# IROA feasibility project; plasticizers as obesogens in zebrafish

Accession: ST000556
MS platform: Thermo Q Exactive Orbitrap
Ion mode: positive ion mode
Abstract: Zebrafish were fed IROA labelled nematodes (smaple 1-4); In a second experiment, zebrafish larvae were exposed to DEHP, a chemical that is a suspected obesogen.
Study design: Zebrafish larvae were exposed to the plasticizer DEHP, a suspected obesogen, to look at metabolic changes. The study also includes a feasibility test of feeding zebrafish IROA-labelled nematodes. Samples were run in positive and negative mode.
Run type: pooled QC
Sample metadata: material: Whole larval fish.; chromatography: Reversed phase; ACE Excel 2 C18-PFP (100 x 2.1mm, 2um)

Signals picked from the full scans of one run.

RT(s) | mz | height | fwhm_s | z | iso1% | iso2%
119 | 143.997 | 1.2e6 | 16 | 1 | 4 | -
119 | 99.531 | 3.8e6 | 18 | - | - | -
120 | 182.985 | 1.2e6 | 18 | - | - | -
120 | 159.969 | 1.2e6 | 17 | 1 | 3 | -
121 | 102.034 | 3.5e5 | 17 | - | - | -
121 | 116.053 | 8.3e5 | 4 | 1 | 4 | -
123 | 139.982 | 8.5e5 | 18 | - | - | -
124 | 84.960 | 5.7e5 | 17 | 1 | 1 | -
124 | 158.961 | 4.4e5 | 17 | - | - | -
125 | 128.019 | 3.6e5 | 18 | - | - | -
125 | 83.022 | 3.5e5 | 14 | - | - | -
126 | 88.023 | 1.9e6 | 17 | - | - | -
128 | 90.526 | 6.1e6 | 18 | 1 | 0 | 2
128 | 125.986 | 2.1e6 | 18 | 1 | 4 | -
128 | 70.013 | 5.0e5 | 22 | - | - | -
128 | 81.521 | 4.6e5 | 17 | - | - | -
129 | 91.027 | 4.0e5 | 18 | - | - | -
129 | 111.517 | 3.8e5 | 3 | - | - | -
130 | 207.000 | 1.5e6 | 8 | 1 | 6 | -
130 | 222.972 | 8.7e5 | 3 | 1 | 7 | 7
130 | 110.519 | 7.6e6 | 8 | 1 | 1 | 3
130 | 99.011 | 8.7e5 | 3 | - | - | -
130 | 111.021 | 4.6e5 | 4 | - | - | -
131 | 81.000 | 3.5e5 | 2 | - | - | -
131 | 143.521 | 4.5e5 | 4 | - | - | -
132 | 145.029 | 9.9e7 | 4 | 1 | 4 | 5
132 | 142.021 | 4.8e7 | 5 | - | - | -
132 | 203.041 | 4.3e6 | 4 | 2 | 17 | -
132 | 329.040 | 2.7e6 | 5 | - | - | -
132 | 144.017 | 1.1e6 | 5 | - | - | -
132 | 85.011 | 7.7e5 | 2 | - | - | -
132 | 204.038 | 6.9e5 | 4 | 2 | 21 | -
132 | 179.004 | 5.1e5 | 6 | - | - | -
132 | 191.022 | 4.8e5 | 7 | - | - | -
132 | 81.000 | 3.7e5 | 3 | - | - | -
132 | 194.977 | 3.7e5 | 7 | - | - | -
132 | 87.026 | 1.3e7 | 4 | 1 | 4 | 5
132 | 123.047 | 6.5e6 | 4 | 1 | 5 | -
132 | 143.019 | 4.9e6 | 4 | - | - | -
132 | 299.006 | 2.5e6 | 4 | 1 | 11 | -
132 | 150.007 | 1.5e6 | 6 | 2 | 12 | -
132 | 161.024 | 9.4e5 | 4 | - | - | -
132 | 140.068 | 9.3e5 | 270 | - | - | -
132 | 289.003 | 8.7e5 | 5 | 1 | 20 | 22
132 | 269.045 | 5.9e5 | 4 | - | - | -
132 | 161.003 | 5.1e5 | 5 | - | - | -
132 | 129.055 | 4.2e5 | 4 | - | - | -
132 | 105.037 | 4.5e8 | 4 | 1 | 5 | 6
132 | 132.102 | 1.4e7 | 3 | 1 | 7 | -
132 | 142.522 | 4.2e6 | 5 | - | - | -
132 | 106.036 | 3.8e6 | 4 | - | - | -
132 | 160.994 | 1.3e6 | 5 | - | - | -
132 | 86.096 | 1.2e6 | 3 | - | - | -
132 | 227.076 | 5.5e5 | 3 | - | - | -
132 | 140.074 | 4.3e6 | 5 | - | - | -
132 | 83.060 | 9.5e5 | 7 | - | - | -
132 | 134.032 | 7.2e5 | 4 | - | - | -
132 | 139.042 | 1.0e6 | 5 | - | - | -
132 | 85.011 | 7.4e5 | 1 | - | - | -
132 | 77.005 | 7.4e5 | 3 | - | - | -
132 | 297.998 | 7.2e5 | 4 | - | - | -
132 | 149.027 | 5.2e5 | 3 | - | - | -
133 | 151.007 | 5.0e5 | 4 | - | - | -
135 | 101.514 | 8.4e5 | 7 | - | - | -
135 | 122.027 | 6.7e5 | 5 | - | - | -
135 | 99.011 | 8.1e5 | 3 | - | - | -
135 | 119.524 | 1.1e6 | 3 | - | - | -
149 | 142.164 | 2.0e7 | 4 | 1 | 6 | -
149 | 141.158 | 2.4e6 | 4 | - | - | -
149 | 96.159 | 1.1e6 | 4 | 1 | 5 | -
150 | 125.986 | 2.8e6 | 375 | 1 | 4 | 1
150 | 141.959 | 2.1e6 | 223 | - | - | -
151 | 83.060 | 6.6e5 | 6 | 1 | 6 | -
151 | 138.122 | 4.2e7 | 4 | 1 | 0 | -
151 | 132.102 | 1.4e7 | 4 | 1 | 7 | -
151 | 91.113 | 3.1e6 | 4 | 1 | 0 | -
151 | 86.097 | 8.9e5 | 4 | - | - | -
152 | 137.118 | 1.1e6 | 4 | - | - | -
154 | 79.018 | 2.2e6 | 278 | - | - | -
154 | 102.034 | 4.6e5 | 58 | - | - | -
177 | 83.022 | 4.0e5 | 67 | - | - | -
203 | 188.101 | 1.3e7 | 5 | 1 | 3 | 1
203 | 182.081 | 5.5e6 | 5 | 1 | 10 | 1
203 | 171.075 | 1.1e6 | 5 | 1 | 4 | -
203 | 142.096 | 7.0e5 | 5 | 1 | 2 | -
203 | 165.054 | 5.3e5 | 5 | 1 | 9 | -
203 | 136.076 | 3.4e5 | 5 | 1 | 9 | -
204 | 139.982 | 9.6e5 | 222 | - | - | -
205 | 102.034 | 3.4e5 | 19 | - | - | -
224 | 144.065 | 1.5e6 | 5 | 1 | 7 | -
224 | 128.019 | 4.1e5 | 213 | - | - | -
228 | 88.023 | 2.2e6 | 238 | - | - | -
228 | 102.034 | 5.1e5 | 108 | - | - | -
253 | 159.969 | 1.4e6 | 221 | - | - | -
286 | 143.996 | 1.3e6 | 238 | - | - | -
297 | 102.970 | 5.7e5 | 201 | - | - | -
305 | 83.022 | 4.3e5 | 144 | - | - | -
322 | 84.960 | 8.6e5 | 203 | - | - | -
346 | 182.985 | 1.4e6 | 245 | - | - | -
364 | 90.055 | 5.7e5 | 53 | - | - | -
376 | 162.998 | 6.0e5 | 71 | - | - | -
376 | 83.060 | 2.2e6 | 3 | 1 | 1 | -
376 | 172.106 | 4.8e7 | 3 | 1 | 3 | -
376 | 166.086 | 2.0e7 | 3 | 1 | 10 | 1
376 | 126.101 | 6.8e6 | 3 | 1 | 2 | -
376 | 120.081 | 3.1e6 | 3 | 1 | 8 | -
376 | 171.102 | 1.9e6 | 3 | - | - | -
377 | 102.128 | 5.1e5 | 15 | - | - | -
388 | 189.055 | 4.5e6 | 3 | 1 | 6 | 4
388 | 149.063 | 1.3e6 | 2 | 1 | 7 | 4
390 | 208.100 | 4.1e5 | 2 | 1 | 9 | 5
390 | 230.082 | 3.9e5 | 2 | 1 | 8 | 4
396 | 98.512 | 1.8e6 | 246 | - | - | -
398 | 137.009 | 1.1e6 | 3 | 1 | 5 | 9
399 | 194.118 | 9.9e5 | 12 | 1 | 23 | 2
399 | 134.045 | 3.6e5 | 2 | 1 | 4 | -
409 | 145.035 | 3.5e5 | 62 | - | - | -
409 | 122.547 | 6.7e5 | 1 | - | - | -
412 | 125.019 | 6.4e5 | 3 | - | - | -
413 | 234.994 | 2.8e6 | 3 | 1 | 7 | 5
413 | 115.511 | 1.5e6 | 3 | - | - | -
413 | 173.024 | 1.1e6 | 2 | 1 | 5 | 5
413 | 105.037 | 7.1e7 | 2 | 1 | 5 | 5
413 | 124.517 | 8.8e6 | 3 | 1 | 1 | 3
413 | 136.025 | 3.0e6 | 3 | - | - | -
413 | 87.026 | 2.1e6 | 2 | 1 | 4 | 5
413 | 170.015 | 1.6e6 | 2 | 2 | 11 | -
413 | 133.032 | 1.3e6 | 2 | 1 | 6 | 4
413 | 113.009 | 7.8e5 | 3 | - | - | -
413 | 106.036 | 6.0e5 | 2 | - | - | -
413 | 133.522 | 4.4e5 | 2 | - | - | -
413 | 73.028 | 4.3e5 | 2 | 1 | 4 | -
413 | 83.060 | 1.6e6 | 3 | 1 | 5 | -
413 | 125.514 | 4.3e5 | 3 | - | - | -
418 | 82.537 | 6.1e5 | 110 | - | - | -
421 | 158.961 | 8.6e5 | 227 | - | - | -
424 | 122.547 | 9.1e5 | 1 | - | - | -
425 | 114.091 | 8.1e5 | 3 | 1 | 8 | -
435 | 83.061 | 1.4e6 | 1 | - | - | -
436 | 105.037 | 2.5e6 | 2 | 1 | 4 | -
436 | 188.522 | 6.7e5 | 2 | 2 | 15 | -
437 | 314.089 | 7.0e5 | 2 | 1 | 11 | 3
437 | 319.044 | 5.2e5 | 2 | 1 | 11 | -
437 | 177.014 | 3.7e5 | 2 | 2 | 13 | -
441 | 314.089 | 1.3e6 | 2 | 1 | 11 | 4
441 | 140.068 | 1.0e6 | 68 | - | - | -
441 | 105.037 | 3.2e6 | 2 | 1 | 4 | 5
441 | 188.522 | 1.5e6 | 2 | 2 | 13 | -
441 | 177.014 | 1.1e6 | 2 | 2 | 12 | -
441 | 319.044 | 7.8e5 | 2 | 1 | 12 | 3
443 | 150.127 | 1.5e6 | 3 | 1 | 11 | -
443 | 192.138 | 3.7e5 | 3 | 1 | 13 | -
444 | 205.033 | 1.4e6 | 2 | 1 | 6 | 9
450 | 70.012 | 9.4e5 | 111 | - | - | -
454 | 70.012 | 9.7e5 | 6 | - | - | -
455 | 171.099 | 1.4e6 | 10 | - | - | -
456 | 149.117 | 8.4e5 | 9 | - | - | -
459 | 230.097 | 3.7e6 | 2 | 1 | 19 | -
459 | 76.030 | 4.4e5 | 1 | - | - | -
459 | 208.116 | 1.7e8 | 2 | 1 | 17 | 1
459 | 191.089 | 4.4e7 | 2 | 1 | 13 | 1
459 | 207.110 | 5.2e6 | 2 | - | - | -
459 | 423.243 | 2.7e6 | 2 | 1 | 17 | -
459 | 190.083 | 1.5e6 | 2 | - | - | -
459 | 214.127 | 1.4e6 | 2 | - | - | -
459 | 162.110 | 1.1e6 | 2 | 1 | 4 | -
459 | 132.077 | 8.1e5 | 2 | - | - | -
459 | 147.066 | 7.4e5 | 2 | - | - | -
459 | 415.224 | 6.4e5 | 2 | 1 | 43 | -
459 | 134.093 | 6.0e5 | 2 | - | - | -
459 | 430.259 | 5.2e5 | 2 | - | - | -
459 | 119.071 | 4.3e5 | 2 | - | - | -
459 | 422.237 | 3.9e5 | 2 | - | - | -
459 | 147.100 | 3.7e5 | 2 | - | - | -
459 | 216.133 | 3.4e8 | 2 | 1 | 0 | -
459 | 199.108 | 8.2e7 | 2 | 1 | 0 | -
459 | 215.130 | 3.2e7 | 2 | - | - | -
459 | 205.097 | 2.0e7 | 2 | 1 | 13 | -
459 | 198.104 | 7.7e6 | 2 | - | - | -
459 | 188.070 | 5.4e6 | 2 | 1 | 11 | -
459 | 431.259 | 2.7e6 | 2 | - | - | -
459 | 217.130 | 2.2e6 | 2 | - | - | -
459 | 139.095 | 1.8e6 | 2 | - | - | -
459 | 155.090 | 1.3e6 | 2 | - | - | -
459 | 126.092 | 9.2e5 | 2 | - | - | -
459 | 125.083 | 6.6e5 | 2 | 1 | 8 | -
459 | 117.057 | 3.8e5 | 2 | - | - | -
460 | 118.086 | 2.3e6 | 3 | 1 | 6 | -
460 | 169.125 | 2.1e6 | 2 | - | - | -
460 | 141.110 | 1.2e6 | 2 | - | - | -
460 | 70.012 | 9.7e5 | 12 | - | - | -
460 | 237.113 | 7.0e5 | 2 | - | - | -
460 | 157.063 | 5.2e5 | 2 | - | - | -
460 | 153.105 | 4.2e5 | 2 | - | - | -
460 | 227.080 | 4.2e5 | 3 | - | - | -
460 | 238.115 | 8.0e6 | 2 | - | - | -
460 | 83.060 | 5.5e6 | 3 | 1 | 6 | -
460 | 170.109 | 6.1e5 | 2 | - | - | -
460 | 154.114 | 5.6e5 | 2 | - | - | -
460 | 300.086 | 3.9e5 | 2 | - | - | -
460 | 232.130 | 3.6e5 | 2 | - | - | -
460 | 167.012 | 1.8e6 | 296 | 1 | 8 | -
460 | 254.089 | 7.1e5 | 3 | - | - | -
460 | 201.111 | 4.0e5 | 2 | - | - | -
460 | 111.039 | 3.1e6 | 4 | - | - | -
461 | 99.531 | 7.5e6 | 5 | 1 | 1 | 3
461 | 100.033 | 5.7e5 | 5 | 1 | 3 | -
471 | 249.059 | 1.5e6 | 2 | 1 | 9 | 8
472 | 130.159 | 7.2e5 | 3 | 1 | 8 | -
474 | 168.562 | 1.1e6 | 2 | 2 | 14 | -
474 | 198.106 | 3.9e7 | 2 | 1 | 8 | 1
474 | 83.060 | 2.1e6 | 2 | 1 | 5 | -
474 | 180.070 | 1.3e6 | 2 | 2 | 16 | -
474 | 140.068 | 1.1e6 | 38 | 1 | 5 | -
478 | 216.138 | 5.0e5 | 2 | 1 | 14 | -
488 | 220.116 | 9.3e5 | 2 | 1 | 16 | -
488 | 228.133 | 1.7e6 | 2 | 1 | 2 | -
488 | 217.096 | 3.9e5 | 2 | 1 | 13 | -
489 | 70.012 | 9.6e5 | 29 | - | - | -
496 | 231.113 | 5.2e5 | 2 | 1 | 13 | -
499 | 90.526 | 1.6e7 | 331 | - | - | -
508 | 109.101 | 9.9e5 | 2 | 1 | 10 | -
508 | 127.112 | 3.8e5 | 2 | 1 | 10 | -
511 | 88.039 | 1.9e6 | 2 | 1 | 4 | -
511 | 129.007 | 1.3e6 | 3 | - | - | -
511 | 74.023 | 6.1e5 | 2 | 1 | 3 | -
511 | 127.526 | 5.0e5 | 3 | - | - | -
511 | 116.018 | 4.5e5 | 2 | - | - | -
511 | 138.514 | 3.6e5 | 2 | - | - | -
511 | 134.045 | 4.9e7 | 2 | 1 | 4 | 1
511 | 178.035 | 7.6e6 | 2 | 1 | 6 | 1
511 | 256.079 | 7.2e6 | 2 | 1 | 10 | 1
511 | 138.013 | 4.8e6 | 2 | - | - | -
511 | 149.521 | 4.4e6 | 2 | 1 | 1 | 2
511 | 116.034 | 3.0e6 | 2 | 1 | 4 | -
511 | 83.060 | 2.9e6 | 2 | 1 | 5 | -
511 | 132.029 | 2.4e6 | 2 | 1 | 4 | -
511 | 160.024 | 1.8e6 | 2 | 1 | 6 | 1
511 | 197.007 | 1.5e6 | 2 | 1 | 4 | 2
511 | 213.018 | 5.8e5 | 3 | 1 | 6 | -
511 | 200.017 | 5.5e5 | 2 | 1 | 6 | 4
511 | 175.013 | 5.0e5 | 2 | 2 | 11 | -
511 | 147.018 | 4.5e5 | 2 | - | - | -
511 | 150.023 | 4.2e5 | 3 | 2 | 13 | -
512 | 171.992 | 4.5e5 | 215 | - | - | -
512 | 88.023 | 4.3e5 | 37 | - | - | -
512 | 79.018 | 7.4e5 | 15 | - | - | -
514 | 245.128 | 4.5e5 | 2 | 1 | 17 | -
517 | 81.521 | 3.1e6 | 64 | - | - | -
517 | 91.027 | 1.0e6 | 334 | - | - | -
517 | 70.012 | 9.6e5 | 22 | - | - | -
520 | 149.045 | 4.6e5 | 5 | - | - | -
523 | 167.083 | 1.3e6 | 2 | 1 | 7 | -
525 | 70.012 | 9.0e5 | 4 | - | - | -
527 | 185.115 | 7.7e6 | 3 | 1 | 8 | 1
527 | 163.132 | 8.4e6 | 3 | 1 | 9 | 1
527 | 83.061 | 1.6e6 | 4 | 1 | 5 | -
527 | 107.070 | 1.0e6 | 3 | 1 | 5 | 2
527 | 180.159 | 9.5e5 | 3 | 1 | 8 | -
527 | 79.018 | 7.0e5 | 9 | - | - | -
527 | 208.190 | 4.0e5 | 3 | 1 | 14 | -
529 | 81.521 | 2.8e6 | 4 | 1 | 0 | -
530 | 92.522 | 4.2e5 | 275 | - | - | -
531 | 81.521 | 3.1e6 | 4 | - | - | -
531 | 70.012 | 9.8e5 | 9 | - | - | -
534 | 79.018 | 6.1e5 | 4 | - | - | -
536 | 239.088 | 3.7e5 | 3 | 1 | 11 | 1
537 | 81.521 | 3.2e6 | 6 | - | - | -
539 | 70.012 | 9.2e5 | 49 | - | - | -
539 | 79.018 | 6.0e5 | 4 | - | - | -
542 | 79.018 | 6.1e5 | 11 | - | - | -
544 | 81.521 | 3.1e6 | 4 | - | - | -
545 | 133.032 | 4.2e5 | 2 | 1 | 6 | 5
547 | 81.521 | 3.0e6 | 3 | - | - | -
550 | 81.521 | 3.2e6 | 5 | - | - | -
554 | 81.521 | 2.9e6 | 2 | - | - | -
554 | 171.101 | 6.0e5 | 2 | 1 | 10 | -
554 | 155.059 | 4.6e5 | 3 | 2 | 15 | -
554 | 189.112 | 3.8e5 | 3 | 1 | 9 | -
556 | 81.521 | 3.1e6 | 2 | - | - | -
557 | 81.521 | 3.0e6 | 3 | - | - | -
561 | 81.521 | 2.8e6 | 2 | 1 | 0 | -
561 | 183.078 | 4.2e5 | 3 | 1 | 8 | -
562 | 191.127 | 3.6e6 | 3 | 1 | 10 | 1
562 | 101.060 | 1.5e6 | 3 | 1 | 8 | -
562 | 208.154 | 7.2e5 | 3 | 1 | 10 | -
562 | 213.109 | 3.6e6 | 3 | 1 | 9 | 1
562 | 131.106 | 5.9e5 | 4 | 1 | 8 | -
563 | 79.018 | 6.1e5 | 25 | - | - | -
563 | 81.521 | 3.1e6 | 3 | - | - | -
568 | 81.521 | 3.2e6 | 6 | - | - | -
569 | 110.020 | 1.5e6 | 279 | - | - | -
573 | 81.521 | 3.0e6 | 3 | - | - | -
574 | 81.521 | 3.0e6 | 1 | - | - | -
576 | 218.211 | 9.7e5 | 2 | 1 | 13 | -
580 | 81.521 | 3.1e6 | 1 | 1 | 0 | 3
580 | 79.018 | 5.1e5 | 7 | - | - | -
584 | 79.018 | 4.7e5 | 19 | - | - | -
587 | 81.521 | 3.3e6 | 6 | - | - | -
587 | 233.078 | 4.1e5 | 3 | 1 | 13 | -
589 | 81.521 | 3.1e6 | 3 | - | - | -
592 | 104.030 | 4.7e5 | 218 | - | - | -
592 | 70.012 | 8.2e5 | 14 | - | - | -
595 | 81.521 | 3.0e6 | 2 | 1 | 0 | -
598 | 81.521 | 3.1e6 | 4 | 1 | 0 | -
603 | 79.018 | 4.6e5 | 19 | - | - | -
606 | 70.012 | 7.9e5 | 32 | - | - | -
616 | 111.020 | 7.5e5 | 359 | - | - | -
617 | 102.535 | 1.5e6 | 259 | - | - | -
617 | 94.045 | 7.0e5 | 288 | - | - | -
617 | 102.034 | 1.7e7 | 259 | - | - | -
617 | 81.521 | 3.2e6 | 21 | - | - | -
622 | 79.018 | 4.1e5 | 7 | - | - | -
624 | 81.521 | 2.9e6 | 3 | - | - | -
629 | 427.264 | 3.7e5 | 3 | 1 | 22 | 4
629 | 79.018 | 3.7e5 | 4 | - | - | -
632 | 81.521 | 2.9e6 | 27 | - | - | -
635 | 244.190 | 3.9e5 | 2 | 1 | 14 | -
636 | 427.264 | 6.8e5 | 2 | 1 | 22 | 4
638 | 227.164 | 5.9e5 | 2 | 1 | 14 | -
642 | 122.547 | 1.7e6 | 177 | - | - | -
643 | 70.012 | 6.7e5 | 17 | - | - | -
653 | 79.018 | 3.9e5 | 28 | - | - | -
653 | 126.554 | 2.2e6 | 3 | 1 | 1 | 3
653 | 115.047 | 3.4e5 | 2 | 1 | 5 | -
653 | 130.086 | 4.0e7 | 2 | 1 | 6 | -
653 | 132.102 | 2.3e7 | 2 | 1 | 6 | -
653 | 176.092 | 1.2e7 | 2 | 1 | 8 | 1
653 | 158.081 | 2.2e6 | 2 | 1 | 7 | 2
653 | 254.135 | 1.7e6 | 2 | 1 | 12 | 2
653 | 112.076 | 1.6e6 | 2 | 1 | 6 | -
653 | 147.068 | 1.4e6 | 2 | - | - | -
653 | 86.096 | 1.3e6 | 2 | 1 | 6 | -
653 | 507.266 | 7.6e5 | 2 | 1 | 21 | 5
653 | 169.063 | 4.0e5 | 2 | 2 | 16 | -
653 | 276.117 | 3.9e5 | 2 | 1 | 12 | -
653 | 215.578 | 3.8e5 | 2 | 2 | 18 | -
653 | 83.060 | 3.6e6 | 3 | 1 | 5 | -
653 | 135.559 | 2.7e6 | 2 | 1 | 1 | 2
653 | 111.039 | 2.2e6 | 19 | - | - | -
653 | 124.052 | 4.9e5 | 2 | - | - | -
654 | 74.060 | 4.8e5 | 181 | - | - | -
655 | 140.068 | 9.2e5 | 80 | - | - | -
656 | 70.012 | 5.8e5 | 34 | - | - | -
656 | 81.521 | 2.6e6 | 12 | - | - | -
658 | 246.242 | 2.8e6 | 2 | 1 | 15 | 1
658 | 331.248 | 1.2e6 | 2 | 1 | 22 | 3
658 | 295.227 | 7.1e5 | 2 | 1 | 20 | 3
660 | 202.216 | 3.5e5 | 2 | 1 | 14 | -
665 | 331.248 | 1.6e6 | 2 | 1 | 21 | 3
666 | 427.264 | 5.4e5 | 4 | 1 | 22 | -
670 | 223.063 | 4.2e5 | 3 | - | - | -
671 | 134.045 | 9.3e5 | 2 | 1 | 4 | 1
671 | 172.169 | 3.3e5 | 2 | 1 | 12 | -
675 | 81.521 | 2.5e6 | 9 | - | - | -
676 | 237.145 | 3.6e5 | 3 | 1 | 13 | -
678 | 134.045 | 7.7e5 | 2 | 1 | 5 | 1
682 | 228.195 | 8.0e5 | 14 | - | - | -
682 | 158.154 | 5.6e5 | 2 | 1 | 11 | -
683 | 250.177 | 9.9e5 | 14 | 1 | 16 | -
689 | 70.012 | 4.7e5 | 11 | - | - | -
690 | 279.092 | 1.4e6 | 2 | 1 | 20 | 2
690 | 301.074 | 4.4e5 | 3 | 1 | 19 | 2
699 | 295.227 | 3.5e5 | 3 | 1 | 20 | 2
700 | 70.013 | 4.3e5 | 23 | - | - | -
700 | 331.248 | 1.4e6 | 4 | 1 | 20 | 3
714 | 214.089 | 6.1e5 | 3 | 1 | 10 | 4
727 | 277.179 | 7.6e5 | 3 | 1 | 20 | -
731 | 311.185 | 1.4e6 | 3 | 1 | 18 | 2
734 | 274.273 | 1.4e7 | 3 | 1 | 17 | 2
734 | 296.254 | 1.7e6 | 3 | 1 | 19 | 2
736 | 81.521 | 1.3e6 | 13 | - | - | -
738 | 230.247 | 1.5e6 | 3 | 1 | 14 | 1
742 | 129.127 | 4.0e5 | 3 | 1 | 9 | -
745 | 177.054 | 5.4e5 | 3 | 1 | 11 | -
745 | 223.096 | 4.6e5 | 3 | 1 | 13 | -
746 | 354.285 | 1.3e6 | 3 | 1 | 18 | 3
750 | 81.521 | 1.1e6 | 14 | - | - | -
755 | 199.169 | 5.7e5 | 3 | 1 | 13 | -
755 | 111.117 | 3.7e5 | 3 | 1 | 9 | -
756 | 209.154 | 5.0e5 | 3 | 1 | 13 | -
757 | 179.106 | 6.7e5 | 3 | 1 | 11 | -
763 | 81.521 | 9.0e5 | 5 | - | - | -
766 | 295.190 | 5.0e6 | 3 | 1 | 19 | 2
766 | 208.099 | 4.8e5 | 3 | 2 | 19 | -
768 | 337.074 | 6.3e5 | 3 | 1 | 25 | 16
769 | 81.521 | 7.9e5 | 5 | - | - | -
775 | 81.521 | 7.1e5 | 2 | - | - | -
777 | 81.521 | 7.2e5 | 2 | - | - | -
778 | 299.256 | 9.9e5 | 3 | 1 | 20 | 2
778 | 281.247 | 4.5e5 | 3 | 1 | 17 | -
779 | 81.521 | 7.3e5 | 4 | - | - | -
779 | 255.193 | 4.5e5 | 3 | 1 | 15 | -
781 | 250.118 | 5.8e5 | 3 | 1 | 13 | 2
783 | 81.521 | 6.3e5 | 3 | - | - | -
783 | 259.189 | 4.4e5 | 3 | 1 | 17 | -
785 | 81.521 | 6.1e5 | 3 | - | - | -
787 | 209.154 | 4.8e5 | 3 | 1 | 15 | -
789 | 239.127 | 1.1e6 | 2 | 1 | 14 | 1
789 | 81.521 | 6.2e5 | 6 | - | - | -
